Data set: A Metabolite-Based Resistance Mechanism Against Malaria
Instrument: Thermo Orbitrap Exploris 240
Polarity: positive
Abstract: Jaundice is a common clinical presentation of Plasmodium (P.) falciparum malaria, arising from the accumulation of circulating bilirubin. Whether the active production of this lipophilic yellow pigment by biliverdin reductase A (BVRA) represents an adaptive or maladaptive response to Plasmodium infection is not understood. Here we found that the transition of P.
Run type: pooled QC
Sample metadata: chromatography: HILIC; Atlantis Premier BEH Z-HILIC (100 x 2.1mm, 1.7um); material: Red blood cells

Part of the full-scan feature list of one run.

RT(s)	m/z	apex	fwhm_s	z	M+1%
47	279.1951	9.9e4	6	-	-
47	540.4460	9.4e4	12	-	-
47	418.2429	9.3e4	7	-	-
47	584.4718	8.8e4	10	-	-
47	396.3312	8.7e4	6	-	-
47	291.1948	8.2e4	4	-	-
47	255.1950	8.0e4	5	-	-
47	414.2843	7.7e4	6	-	-
47	392.2272	7.7e4	7	-	-
47	293.2106	7.4e4	4	-	-
47	294.2422	7.2e4	4	-	-
47	286.2370	7.1e4	5	-	-
47	504.2754	6.8e4	6	-	-
47	280.2630	6.3e4	6	-	-
47	398.2894	6.3e4	5	-	-
47	483.4077	6.0e4	10	-	-
47	388.2687	4.6e4	7	-	-
48	277.2005	3.2e5	4	-	-
48	625.1773	3.2e5	6	1	32
48	171.1376	2.9e5	5	-	-
48	387.1796	2.8e5	5	-	-
48	368.2635	2.3e5	6	-	-
48	276.2165	2.3e5	4	-	-
48	256.2267	2.2e5	5	-	-
48	178.0859	2.1e5	4	-	-
48	331.1283	2.1e5	10	-	-
48	295.1171	1.8e5	5	-	-
48	382.2792	1.8e5	5	-	-
48	209.1532	1.5e5	5	-	-
48	547.2177	1.5e5	6	-	-
48	267.1950	1.4e5	5	-	-
48	276.1437	1.4e5	4	-	-
48	208.0964	1.4e5	4	-	-
48	302.2320	1.3e5	6	-	-
48	309.2053	1.2e5	6	-	-
48	364.3050	1.2e5	6	-	-
48	283.1898	1.2e5	6	-	-
48	322.2582	1.1e5	7	-	-
48	251.1638	1.1e5	7	-	-
48	435.2117	1.1e5	6	-	-
48	376.1577	1.1e5	6	-	-
48	389.1701	1.0e5	8	-	-
48	265.1794	1.0e5	5	-	-
48	311.2210	1.0e5	5	-	-
48	263.1637	9.9e4	4	-	-
48	237.1844	9.3e4	5	-	-
48	121.1010	9.3e4	4	-	-
48	390.2117	9.2e4	6	-	-
48	295.1898	8.9e4	5	-	-
48	269.1743	8.5e4	6	-	-
48	223.1688	8.0e4	5	-	-
48	269.2108	7.7e4	6	-	-
48	661.1549	7.6e4	5	-	-
48	213.1482	7.6e4	6	-	-
48	386.2531	7.5e4	5	-	-
48	235.1688	7.0e4	6	-	-
48	719.4642	6.7e4	4	-	-
49	293.1954	3.5e5	4	-	-
49	310.2218	2.7e5	5	-	-
49	255.1124	2.1e5	6	-	-
49	271.1073	2.0e5	4	-	-
49	279.1797	2.0e5	4	-	-
49	195.1376	1.8e5	6	-	-
49	338.2531	1.6e5	5	-	-
49	233.1743	1.6e5	3	-	-
49	253.1794	1.5e5	5	-	-
49	369.1414	1.3e5	5	-	-
49	308.2063	1.3e5	4	-	-
49	281.1742	1.2e5	5	-	-
49	296.2063	1.2e5	6	-	-
49	629.1726	1.1e5	7	-	-
49	207.1376	9.8e4	6	-	-
49	293.1742	8.9e4	5	-	-
49	288.2528	8.8e4	15	-	-
49	286.2008	8.7e4	4	-	-
49	304.1749	8.4e4	10	-	-
49	239.1273	7.1e4	5	-	-
49	272.2216	6.9e4	5	-	-
49	300.2163	6.7e4	5	-	-
49	241.1794	5.6e4	5	-	-
49	342.2269	5.0e4	5	-	-
49	249.1845	4.7e4	5	-	-
50	82.0649	3.4e5	8	-	-
50	367.2682	2.9e5	5	-	-
50	665.2440	2.6e5	6	1	38
50	324.2375	2.2e5	4	-	-
50	235.1536	2.2e5	4	-	-
50	211.1689	2.1e5	4	-	-
50	392.2174	2.1e5	4	-	-
50	181.1220	1.8e5	4	-	-
50	244.1539	1.8e5	5	-	-
50	480.2123	1.5e5	5	-	-
50	227.1274	1.5e5	6	-	-
50	73.0646	1.4e5	6	-	-
50	101.0594	1.4e5	4	-	-
50	193.1583	1.3e5	4	-	-
50	239.1638	1.3e5	6	-	-
50	242.2110	1.3e5	5	-	-
50	478.1962	1.3e5	6	-	-
50	225.1481	1.2e5	7	-	-
